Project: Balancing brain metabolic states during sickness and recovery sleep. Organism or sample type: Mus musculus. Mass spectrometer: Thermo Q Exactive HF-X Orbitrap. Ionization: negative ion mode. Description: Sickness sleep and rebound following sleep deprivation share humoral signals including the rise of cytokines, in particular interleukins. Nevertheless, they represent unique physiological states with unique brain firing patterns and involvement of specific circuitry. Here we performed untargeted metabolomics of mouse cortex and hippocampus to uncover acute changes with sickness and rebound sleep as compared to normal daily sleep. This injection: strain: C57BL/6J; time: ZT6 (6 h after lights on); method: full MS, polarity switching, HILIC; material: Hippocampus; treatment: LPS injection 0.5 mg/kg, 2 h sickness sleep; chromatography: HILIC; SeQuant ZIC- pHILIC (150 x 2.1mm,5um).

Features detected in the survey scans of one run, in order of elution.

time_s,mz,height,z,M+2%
540,107.0249,5.5e5,-,-
540,109.0405,5.4e5,-,-
540,635.1422,4.8e5,-,-
540,286.0600,4.2e5,-,-
540,281.0448,4.0e5,-,-
541,157.1232,4.9e6,-,-
541,76.5200,3.5e6,-,-
541,145.0756,2.7e6,-,-
541,145.0486,1.4e6,-,-
541,121.0405,1.1e6,-,-
541,125.0354,8.3e5,-,-
541,145.0518,6.0e5,-,-
541,172.9007,5.3e5,-,-
541,128.0312,4.0e5,-,-
541,145.0301,3.9e5,-,-
541,99.0450,3.8e5,-,-
541,167.0436,3.5e5,-,-
541,314.0967,3.4e5,-,-
542,328.0581,1.3e6,-,-
542,145.0670,5.9e5,-,-
542,482.0402,4.5e5,-,-
542,145.0709,4.2e5,-,-
542,214.0483,3.7e5,-,-
542,410.0500,3.7e5,-,-
544,145.0767,1.5e6,-,-
544,144.0666,9.4e5,-,-
544,487.1779,8.4e5,-,-
544,611.1445,4.6e5,-,-
544,145.0683,4.2e5,-,-
544,292.1149,3.4e5,-,-
544,129.0322,3.3e5,-,-
544,131.0007,3.2e5,-,-
545,101.0606,4.4e6,-,-
545,131.0460,2.2e6,-,-
545,102.0639,7.4e5,-,-
545,263.0089,5.2e5,-,-
545,170.0457,4.3e5,-,-
545,331.0547,4.0e5,-,-
545,423.0297,4.0e5,-,-
546,231.0620,1.1e6,-,-
546,145.5329,1.0e6,-,-
546,146.5610,9.1e5,-,-
546,365.1349,9.0e5,1,-
546,349.0183,8.6e5,-,-
547,93.0344,4.7e6,-,-
547,147.0427,3.5e6,-,-
547,96.9695,2.7e6,-,-
547,315.0808,2.5e6,1,-
547,293.0988,1.8e6,-,-
547,168.0276,6.8e5,-,-
547,250.0193,5.6e5,-,-
547,245.9708,3.4e5,-,-
548,174.9564,3.9e6,-,-
548,174.8986,6.1e5,-,-
548,357.1334,5.7e5,-,-
548,139.0229,4.4e5,-,-
548,234.9231,4.1e5,-,-
549,76.9700,7.4e5,-,-
549,261.0725,7.3e5,-,-
549,71.0137,3.3e5,-,-
550,423.0907,4.5e6,1,-
550,158.9517,2.8e6,-,-
550,329.1116,1.4e6,-,-
550,382.5500,8.4e5,-,-
550,250.0096,7.3e5,-,-
550,321.1300,3.6e5,-,-
551,132.0300,1.2e6,-,-
551,254.6976,7.5e5,-,-
551,204.0511,5.4e5,-,-
551,388.0581,5.3e5,-,-
551,411.0935,5.1e5,-,-
551,292.0622,5.0e5,-,-
551,236.9291,4.9e5,-,-
551,766.1084,4.0e5,-,-
552,115.0762,4.6e6,-,-
552,93.0344,4.4e6,-,-
552,222.9232,4.1e6,-,-
552,122.9850,1.7e6,-,-
552,178.0538,1.5e6,-,-
552,184.9383,6.1e5,-,-
552,343.0568,4.0e5,-,-
554,264.0404,4.0e6,1,-
554,115.0034,1.9e6,-,-
554,112.0402,1.6e6,-,-
554,95.9616,1.3e6,-,-
554,156.0300,1.2e6,-,-
554,80.9688,9.3e5,-,-
554,346.0222,8.7e5,-,-
554,80.9763,3.8e5,-,-
555,87.0450,3.4e6,-,-
555,152.0116,2.0e6,-,-
555,204.9126,1.8e6,-,-
555,244.9384,1.1e6,-,-
555,428.0041,1.0e6,-,-
555,80.9684,7.5e5,-,-
555,80.9800,7.2e5,-,-
555,98.0246,6.1e5,-,-
555,82.9788,5.7e5,-,-
555,611.0704,3.5e5,-,-
556,222.9232,4.1e6,-,-
556,286.8945,1.7e6,-,-
556,282.8899,5.1e5,-,-
557,180.8995,1.6e6,-,-
557,439.0882,8.8e5,-,-
558,174.0466,4.7e6,-,-
558,160.0612,1.3e6,-,-
558,315.9888,5.5e5,-,-
558,152.9956,4.8e5,-,-
558,278.0043,3.5e5,-,-
559,174.0234,3.6e6,-,-
559,86.5166,1.9e6,-,-
559,74.0246,1.7e6,-,-
559,296.0302,1.4e6,-,-
559,357.1063,8.5e5,-,-
559,532.1542,8.3e5,-,-
559,397.1139,6.9e5,-,-
559,343.0907,5.7e5,-,-
559,479.0963,4.7e5,-,-
559,135.0450,3.9e5,-,-
559,130.0631,3.9e5,-,-
559,100.0402,3.7e5,-,-
559,318.0121,3.4e5,-,-
560,174.7109,1.7e6,-,-
560,173.3738,1.7e6,-,-
560,429.1038,7.0e5,-,-
560,196.0225,5.1e5,-,-
560,612.1702,3.7e5,-,-
561,137.0404,3.8e6,-,-
561,74.0246,2.5e6,-,-
561,389.0962,1.9e6,-,-
561,161.0453,6.4e5,-,-
561,133.0270,6.1e5,-,-
561,84.0453,5.8e5,-,-
561,140.0115,4.4e5,-,-
561,96.9928,3.9e5,-,-
561,425.1362,3.8e5,-,-
561,86.0246,3.4e5,-,-
562,349.0884,5.0e6,1,-
562,121.0293,4.6e6,-,-
562,93.0344,4.0e6,-,-
562,138.0194,3.9e6,-,-
562,143.1075,3.5e6,-,-
562,411.0781,7.4e5,-,-
562,71.0136,6.1e5,-,-
562,205.9602,5.8e5,-,-
562,108.0422,4.8e5,-,-
562,572.1622,4.7e5,-,-
562,133.0608,4.1e5,-,-
564,174.0346,5.0e6,-,-
564,174.0477,3.3e6,-,-
564,171.0062,2.9e6,-,-
564,174.0530,2.2e6,-,-
564,273.0379,2.2e6,-,-
564,174.0269,2.1e6,-,-
564,182.9639,9.1e5,-,-
565,371.0704,1.5e6,-,-
565,320.9869,8.2e5,-,-
565,273.9658,5.2e5,-,-
565,557.0798,4.7e5,-,-
566,386.0620,8.1e5,-,-
566,166.0288,4.7e5,-,-
566,307.1143,4.1e5,-,-
566,234.9232,3.6e5,-,-
567,329.0597,3.4e5,-,-
568,80.9746,5.0e6,-,-
568,157.1232,5.0e6,-,-
568,93.0344,4.6e6,-,-
568,143.1076,3.6e6,-,-
568,117.0191,8.9e5,-,-
568,382.1001,6.0e5,-,-
568,368.0360,5.6e5,-,-
568,171.0014,3.6e5,-,-
568,382.0938,3.3e5,-,-
569,101.0606,4.2e6,-,-
569,219.1752,4.0e6,-,-
569,87.0450,3.5e6,-,-
569,304.0436,1.2e6,-,-
569,103.0035,7.2e5,-,-
570,80.9746,4.6e6,-,-
570,78.9589,4.2e6,-,-
570,248.9835,2.1e6,-,-
570,146.0457,1.9e6,-,-
570,300.0486,1.6e6,-,-
570,402.9865,1.1e6,-,-
570,212.9624,8.9e5,-,-
570,252.9882,8.4e5,-,-
570,366.9652,6.4e5,-,-
570,365.0016,5.8e5,-,-
570,351.0056,4.7e5,-,-
570,346.9699,3.7e5,-,-
570,326.9607,3.6e5,-,-
571,659.1140,4.5e5,-,-
571,192.9881,3.5e5,-,-
572,495.0420,4.7e6,1,4
572,135.0297,3.1e6,-,-
572,154.0620,9.8e5,-,-
572,270.9315,8.7e5,-,-
572,174.0880,7.5e5,-,-
572,401.0251,5.8e5,-,-
572,131.0824,5.3e5,-,-
